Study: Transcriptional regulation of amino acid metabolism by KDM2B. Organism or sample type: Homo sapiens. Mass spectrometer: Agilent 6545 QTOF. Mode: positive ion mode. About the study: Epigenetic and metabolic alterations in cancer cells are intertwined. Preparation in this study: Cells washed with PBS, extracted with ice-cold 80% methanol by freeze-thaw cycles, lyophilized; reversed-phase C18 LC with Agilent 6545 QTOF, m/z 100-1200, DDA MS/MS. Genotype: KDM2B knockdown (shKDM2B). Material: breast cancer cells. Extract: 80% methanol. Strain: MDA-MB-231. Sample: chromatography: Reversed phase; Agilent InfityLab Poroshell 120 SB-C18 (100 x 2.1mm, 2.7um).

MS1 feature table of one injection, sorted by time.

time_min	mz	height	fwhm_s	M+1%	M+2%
15.83	321.1655	1.7e5	3	-	-
15.84	281.2941	5.4e5	3	21	-
15.84	94.0653	4.0e5	97	-	-
15.84	300.2890	2.1e5	22	-	-
15.85	382.3154	4.8e5	4	-	-
15.86	362.2527	2.0e5	10	-	-
15.87	315.1946	8.2e5	5	-	-
15.87	266.2106	3.0e5	6	-	-
15.87	334.2210	2.2e5	6	-	-
15.87	250.1875	1.7e5	6	-	-
15.89	297.2412	7.3e5	10	19	-
15.89	314.2681	3.5e5	7	-	-
15.89	303.2308	1.8e5	5	-	-
15.90	257.2103	7.0e5	4	-	-
15.90	243.1946	5.0e5	5	-	-
15.90	426.3411	4.5e5	3	-	-
15.90	239.1995	3.8e5	23	-	-
15.90	276.2157	3.4e5	9	-	-
15.90	342.2994	2.2e5	6	-	-
15.90	169.1329	2.1e5	3	-	-
15.90	319.9141	1.7e5	68	-	-
15.91	273.2050	4.1e5	6	-	-
15.91	385.1329	3.0e5	6	-	-
15.91	287.2208	2.8e5	3	-	-
15.91	251.1998	2.7e5	12	-	-
15.91	394.1339	2.4e5	5	-	-
15.91	260.2208	2.3e5	5	-	-
15.92	252.1587	1.8e5	4	-	-
15.94	326.3776	1.1e6	5	24	-
15.94	327.2522	2.3e5	8	-	-
15.94	101.0962	2.1e5	15	-	-
15.95	225.2208	1.0e6	6	-	-
15.95	270.2417	4.6e5	6	-	-
15.95	470.3679	3.9e5	5	34	-
15.95	348.2735	3.6e5	10	-	-
15.95	357.1712	3.2e5	5	-	-
15.95	358.2940	2.7e5	8	-	-
15.95	169.0854	2.2e5	3	-	-
15.97	256.2263	1.2e6	5	-	-
15.97	359.2578	3.5e5	4	-	-
15.98	97.0650	3.2e5	223	-	-
15.98	233.1890	2.3e5	6	-	-
15.99	302.2318	1.4e6	5	15	-
15.99	360.3614	1.3e6	5	-	-
15.99	389.1115	4.6e5	21	-	-
15.99	406.1371	2.9e5	11	29	22
15.99	163.1325	2.2e5	10	-	-
15.99	193.1946	1.8e5	3	-	-
15.99	139.1112	1.7e5	5	-	-
16.00	339.2629	9.2e5	5	22	-
16.00	330.3358	5.1e5	3	-	-
16.00	373.3763	2.4e5	24	-	-
16.00	211.1689	2.0e5	12	-	-
16.02	237.1843	1.7e5	13	-	-
16.03	299.2576	6.8e5	7	-	-
16.03	350.3402	6.0e5	4	32	-
16.03	313.2728	4.2e5	3	-	-
16.03	395.4003	2.8e5	7	-	-
16.05	303.2059	8.3e5	3	-	-
16.05	181.0377	6.7e5	82	-	-
16.05	281.2468	5.9e5	26	-	-
16.06	344.3149	2.6e5	12	-	-
16.06	287.2208	1.9e5	6	-	-
16.07	269.2100	3.0e5	35	-	-
16.07	444.3070	2.1e5	3	-	-
16.07	390.1115	1.9e5	17	-	-
16.08	441.1321	1.1e6	4	31	-
16.08	297.2892	8.2e5	3	-	-
16.08	330.2623	3.9e5	7	-	-
16.08	241.2157	3.2e5	6	-	-
16.08	273.2053	2.9e5	6	-	-
16.08	236.1999	2.9e5	4	-	-
16.09	346.3311	4.6e5	5	-	-
16.09	295.2260	4.3e5	6	-	-
16.09	160.9528	1.9e5	19	-	-
16.10	118.0861	3.0e5	8	-	-
16.12	362.2891	2.4e5	15	-	-
16.12	423.2727	2.1e5	5	-	-
16.12	133.9598	1.8e5	59	-	-
16.12	268.2458	1.7e5	31	-	-
16.13	107.0493	1.0e6	4	-	-
16.13	290.2677	7.7e5	10	-	-
16.13	377.2633	1.7e5	10	-	-
16.14	220.1771	1.3e6	8	-	-
16.14	278.8875	5.3e5	143	-	-
16.14	273.2415	2.1e5	4	-	-
16.15	252.1949	1.2e6	4	-	-
16.15	341.1823	7.7e5	5	21	-
16.15	364.2579	6.0e5	4	-	-
16.15	390.2841	2.9e5	5	-	-
16.15	117.0909	2.8e5	81	-	-
16.15	373.2568	2.3e5	4	-	-
16.15	383.1264	1.8e5	6	-	-
16.16	257.2102	4.7e5	5	-	-
16.16	200.9450	3.2e5	102	-	-
16.16	169.1330	2.3e5	8	-	-
16.17	293.1738	1.2e6	5	18	-
16.17	278.1745	4.3e5	4	-	-
16.17	254.2192	2.0e5	3	-	-
16.17	343.3307	1.7e5	7	-	-
16.20	298.2732	1.0e6	5	-	-
16.20	402.3738	2.3e5	19	-	-
16.21	241.2263	6.7e5	7	-	-
16.21	306.2636	2.4e5	6	-	-
16.21	163.1326	2.3e5	26	-	-
16.22	429.1122	5.2e5	6	-	-
16.22	348.2525	3.9e5	4	38	-
16.22	227.2110	2.3e5	3	-	-
16.22	376.2835	2.1e5	3	-	-
16.23	310.9135	8.1e5	130	-	-
16.23	211.1798	2.4e5	25	-	-
16.24	257.2468	2.7e5	3	-	-
16.24	317.3035	1.7e5	3	-	-
16.25	572.4853	3.1e5	46	-	-
16.25	91.0392	3.1e5	8	-	-
16.25	108.0808	2.2e5	73	-	-
16.26	133.0792	8.6e5	14	-	-
16.28	247.2260	2.0e5	4	-	-
16.28	273.2055	1.8e5	6	-	-
16.29	235.2047	5.7e5	3	-	-
16.29	519.1421	5.5e5	8	35	-
16.29	369.1248	4.6e5	4	-	-
16.29	386.1517	2.6e5	3	-	-
16.29	303.2307	2.0e5	5	-	-
16.29	356.3149	1.8e5	6	-	-
16.29	167.1063	1.7e5	4	-	-
16.30	253.2153	1.5e6	5	17	-
16.30	287.2208	1.1e6	5	-	-
16.30	111.1167	7.0e5	5	-	-
16.30	227.1997	3.3e5	15	-	-
16.30	313.2735	1.7e5	6	-	-
16.30	207.2103	1.7e5	4	-	-
16.32	468.3073	2.5e5	5	-	-
16.33	339.3357	9.6e5	17	32	-
16.33	384.3456	7.1e5	18	-	-
16.33	390.2839	3.3e5	10	-	-
16.33	354.3550	1.7e5	16	-	-
16.34	290.1586	2.3e5	10	-	-
16.34	348.2738	1.7e5	6	-	-
16.36	307.1896	6.0e5	15	-	-
16.36	308.2787	2.6e5	6	-	-
16.37	214.2159	5.0e5	3	-	-
16.37	395.4049	4.1e5	6	-	-
16.37	256.2264	3.1e5	19	-	-
16.37	169.0855	2.6e5	24	-	-
16.37	167.1539	2.2e5	37	-	-
16.37	396.3997	1.9e5	6	-	-
16.39	276.2159	1.9e5	6	-	-
16.39	334.3099	1.8e5	3	-	-
16.40	352.3045	5.2e5	4	-	-
16.40	235.1687	3.9e5	6	-	-
16.40	232.1901	2.1e5	32	-	-
16.40	317.2097	1.9e5	5	-	-
16.40	459.3937	1.7e5	6	-	-
16.41	373.3766	3.1e5	11	-	-
16.41	359.3148	1.8e5	13	-	-
16.41	410.2518	1.8e5	3	-	-
16.43	678.6938	2.2e5	10	-	-
16.44	267.2425	1.0e6	28	-	-
16.44	258.2416	6.8e5	5	-	-
16.44	403.2312	4.1e5	4	-	-
16.45	297.2413	8.6e5	22	-	-
16.45	314.2681	4.9e5	5	-	-
16.45	311.2570	4.3e5	5	-	-
16.45	342.2994	1.7e5	6	-	-
16.46	396.3309	7.3e5	5	20	-
16.46	330.2622	5.8e5	3	-	-
16.46	198.1847	4.4e5	10	-	-
16.46	328.2144	3.3e5	5	-	-
16.46	293.2080	3.1e5	4	-	-
16.46	153.0907	1.8e5	6	-	-
16.47	253.2150	1.5e6	5	18	-
16.47	780.7254	9.9e5	10	61	19
16.47	235.2047	9.8e5	4	20	-
16.47	242.2109	9.6e5	15	-	-
16.47	95.0857	4.4e5	55	-	-
16.47	312.3250	3.7e5	6	-	-
16.47	259.1897	3.3e5	10	-	-
16.47	298.2731	3.0e5	3	-	-
16.47	386.3258	3.0e5	19	-	-
16.47	257.2103	3.0e5	6	-	-
16.47	287.2209	2.2e5	5	-	-
16.47	571.4878	2.1e5	52	-	-
16.47	217.1944	1.8e5	4	-	-
16.48	299.2576	1.4e6	6	24	-
16.48	243.1946	9.4e5	9	-	-
16.48	440.3577	7.5e5	5	-	-
16.48	111.0804	2.5e5	33	-	-
16.48	317.2874	2.4e5	6	-	-
16.49	302.2678	8.3e5	7	15	-
16.49	353.3509	5.7e5	20	-	-
16.49	263.2358	4.2e5	6	-	-
16.49	432.4500	4.1e5	23	-	-
16.49	301.2154	2.3e5	4	-	-
16.49	485.1218	1.7e5	3	-	-
16.51	226.1792	9.2e5	16	-	-
16.51	209.1529	4.6e5	12	-	-
16.51	193.1583	2.9e5	13	-	-
16.51	173.1319	2.7e5	11	-	-
16.51	181.1583	2.1e5	10	-	-
16.52	307.1895	1.7e5	6	-	-
16.53	518.4576	8.6e5	125	41	-
16.53	484.3835	6.4e5	5	29	-
16.53	211.1687	2.8e5	9	-	-
16.53	488.3577	2.4e5	5	-	-
16.53	183.1011	2.0e5	6	-	-
16.53	97.7306	1.9e5	12	-	-
16.55	255.2314	1.0e6	6	-	-
16.55	373.3655	3.1e5	6	-	-
16.55	269.2469	3.1e5	15	-	-
16.55	213.1842	2.4e5	17	-	-
16.55	205.1614	2.1e5	8	-	-
16.56	309.3261	4.6e5	3	-	-
16.56	290.2680	4.1e5	4	-	-
16.56	90.0916	2.3e5	42	-	-
16.56	237.2207	2.0e5	3	-	-
16.58	339.2062	5.4e5	4	23	-
16.58	468.3076	2.5e5	5	-	-
16.58	139.1226	2.0e5	14	-	-
16.59	440.4085	1.0e6	4	-	-
16.59	91.0564	4.1e5	43	-	-
16.59	293.1740	2.9e5	11	-	-
16.59	313.2729	2.7e5	19	-	-
16.59	176.1431	2.0e5	20	-	-
16.59	371.1000	1.9e5	50	-	-
16.60	505.1444	7.3e5	6	31	-
16.60	169.1330	2.4e5	6	-	-
16.60	153.0051	2.1e5	32	-	-
16.61	951.8708	2.9e5	9	-	-
16.61	616.4635	2.9e5	4	33	-
16.62	235.1688	3.7e5	65	-	-
16.62	329.2104	3.2e5	6	-	-
16.62	474.4491	3.0e5	51	-	-
16.63	221.1892	3.1e5	46	-	-
16.63	937.8568	2.8e5	8	-	-
16.63	152.0083	2.6e5	222	-	-
16.63	494.3220	2.4e5	9	-	-
16.63	660.4879	2.2e5	4	-	-
16.63	590.5336	1.8e5	17	-	-
16.63	315.1733	1.7e5	3	-	-
16.66	327.2632	3.6e5	6	-	-
16.67	227.1998	2.5e5	10	-	-
16.67	298.2452	1.8e5	6	-	-
16.68	533.4591	2.0e5	12	-	-
16.68	265.2520	1.7e5	12	-	-
16.69	358.3667	6.1e5	5	-	-
16.69	169.0855	2.7e5	6	-	-
16.69	160.9529	2.1e5	39	-	-
16.69	177.0067	1.7e5	16	-	-
16.70	529.4682	2.6e5	13	-	-
16.70	239.2363	1.7e5	6	-	-
16.71	285.2411	1.5e6	4	18	-
16.71	288.2529	8.9e5	6	22	-
16.71	253.2153	6.5e5	6	19	-
16.71	225.2208	4.7e5	5	-	-
16.71	344.3151	2.0e5	8	-	-
16.72	396.2408	6.3e5	4	-	-
16.72	314.2680	5.4e5	4	-	-
16.72	952.8677	4.9e5	82	56	-
16.72	415.4128	2.4e5	17	-	-
16.72	372.2401	2.3e5	5	-	-
16.72	607.4785	1.7e5	16	-	-
16.74	255.2313	7.1e5	5	-	-
16.74	237.2208	1.8e5	3	-	-
16.75	325.3203	5.6e5	4	-	-
16.75	370.3317	3.7e5	8	-	-
16.75	223.2053	3.7e5	8	-	-
16.75	515.4474	2.9e5	17	-	-
16.75	330.2626	2.3e5	14	-	-
16.76	269.2467	2.8e5	6	-	-
16.76	200.2002	2.0e5	10	-	-
16.77	356.3704	3.6e5	14	-	-
16.77	308.2940	2.6e5	4	-	-
16.78	152.0052	2.1e5	7	-	-
16.78	426.4120	2.0e5	6	-	-
16.78	97.7310	1.9e5	8	-	-
16.79	339.2062	1.4e6	4	-	-
16.79	360.3223	1.3e6	13	25	-
16.79	133.0792	8.0e5	6	-	-
16.79	272.2573	4.8e5	5	-	-
16.79	298.2733	2.8e5	5	-	-
16.81	675.6753	1.1e6	9	43	17
16.81	572.4856	3.6e5	33	-	-
16.81	938.8525	3.1e5	90	-	-
16.81	135.0802	2.7e5	30	-	-
16.81	307.2009	1.9e5	30	-	-
16.82	438.2647	1.3e6	12	30	-
16.82	402.3743	7.0e5	44	34	-
16.83	327.3360	7.4e5	4	-	-
16.83	373.3766	4.2e5	16	-	-
16.83	439.4319	2.9e5	43	-	-
16.83	850.7844	1.8e5	12	-	-
16.83	371.0999	1.8e5	7	-	-
16.83	129.1020	1.7e5	15	-	-
16.84	321.3147	5.8e5	12	30	-
16.84	383.1397	5.8e5	3	-	-
16.84	317.3035	2.6e5	21	-	-
16.84	480.1553	2.1e5	14	-	-
16.84	578.5204	1.9e5	9	-	-
16.85	330.2087	6.8e5	12	-	-
16.85	158.0122	3.8e5	34	-	-
16.85	369.3827	3.6e5	8	-	-
16.85	331.2479	2.7e5	9	-	-
16.85	300.2890	2.5e5	5	-	-
16.85	400.1672	2.1e5	3	-	-
16.85	571.4890	2.0e5	10	-	-
16.86	396.4078	2.4e5	4	-	-
16.86	564.1291	2.0e5	3	-	-
16.87	415.4134	2.5e5	11	-	-
16.87	335.1649	2.5e5	10	-	-
16.88	354.3549	2.8e5	16	-	-
16.90	89.1158	5.3e5	212	-	-
16.90	410.3890	3.6e5	8	-	-
16.90	494.3222	2.4e5	10	-	-
16.90	190.1796	1.7e5	27	-	-
16.91	374.3440	3.7e5	26	23	-
16.91	416.2660	3.5e5	6	-	-
16.91	586.5098	2.8e5	13	-	-
16.91	939.8548	2.4e5	19	-	-
16.91	322.2941	2.2e5	3	-	-
16.91	197.1643	2.0e5	18	-	-
16.91	200.1640	1.9e5	23	-	-
16.91	284.2943	1.8e5	5	-	-
16.91	568.5001	1.7e5	5	-	-
16.92	326.2680	5.5e5	6	-	-
16.93	400.3778	2.9e5	3	-	-
16.93	810.8215	1.7e5	7	-	-
16.94	344.3149	1.0e6	8	-	-
16.94	502.2924	9.2e5	3	-	-
16.94	458.3241	6.2e5	3	-	-
16.94	367.3676	5.7e5	8	-	-
16.94	169.1331	2.9e5	20	-	-
16.94	493.4066	2.4e5	21	-	-
16.94	269.2468	2.2e5	8	-	-
16.95	366.3211	5.7e5	4	-	-
16.95	321.2396	4.2e5	5	-	-
16.95	183.1011	2.0e5	23	-	-
16.95	169.0855	1.9e5	7	-	-
16.96	302.2680	4.5e5	8	-	-
16.96	544.3377	3.5e5	6	-	-
16.96	328.3200	3.1e5	10	-	-
16.96	100.9318	1.9e5	6	-	-
16.96	213.1591	1.8e5	5	-	-
16.96	301.2636	1.8e5	6	-	-
16.98	353.3509	1.3e6	10	-	-
16.98	388.3934	1.2e6	5	37	-
16.98	410.3463	1.0e6	4	-	-
16.98	558.4693	2.4e5	59	-	-
16.98	275.1633	1.9e5	8	-	-
16.98	385.2034	1.8e5	7	-	-
16.98	268.2708	1.7e5	16	-	-
16.98	129.1021	1.7e5	7	-	-
16.99	271.2259	1.4e6	5	-	-
16.99	370.2939	3.9e5	6	-	-
16.99	468.4580	3.5e5	4	-	-
16.99	265.2523	3.0e5	5	-	-
16.99	590.5344	2.1e5	5	-	-
17.00	288.2524	1.1e6	4	12	-
17.00	253.2152	6.2e5	5	-	-
17.00	272.2572	5.0e5	5	-	-
17.01	454.3736	8.2e5	5	-	-
17.01	459.2386	7.6e5	6	-	-
17.01	298.2733	5.4e5	5	-	-
17.01	517.3073	3.6e5	7	-	-
17.01	810.8208	2.4e5	9	-	-
17.01	367.2955	2.3e5	4	-	-
17.01	410.2347	2.1e5	6	-	-
17.01	356.3705	2.0e5	5	-	-
17.01	841.8446	1.9e5	6	-	-
17.02	381.2965	1.2e6	7	22	-
17.02	341.3037	7.8e5	10	35	-
17.02	474.4685	3.4e5	20	-	-
17.02	269.2469	3.0e5	5	-	-
17.02	396.4065	2.7e5	4	-	-
17.02	404.3720	2.7e5	5	-	-
17.02	319.3032	1.9e5	6	-	-
17.03	498.3999	6.3e5	5	-	-
17.03	267.2674	6.2e5	21	-	-
17.03	274.2732	4.4e5	120	-	-
17.03	309.2530	2.6e5	10	-	-
17.03	386.3892	2.1e5	6	-	-
17.04	408.2294	9.0e5	3	-	-
17.04	542.4246	6.5e5	3	-	-
17.04	258.2784	4.3e5	50	-	-
17.04	380.1979	4.1e5	3	-	-
17.04	458.4375	3.5e5	27	-	-
17.04	706.7142	3.1e5	6	-	-
17.04	439.4147	3.1e5	4	-	-
17.04	422.2899	2.8e5	7	-	-
17.04	789.5973	2.7e5	3	-	-
17.04	460.2921	2.4e5	5	-	-
17.04	275.1637	1.9e5	12	-	-
17.04	83.0859	1.8e5	10	-	-
17.06	116.1433	1.1e6	230	-	-
17.06	416.3912	8.1e5	43	34	-
17.06	586.4524	5.6e5	4	-	-
17.06	436.2592	3.7e5	3	-	-
17.06	368.3149	2.7e5	6	-	-
17.06	440.2664	2.7e5	5	-	-
17.06	477.3020	2.1e5	8	-	-
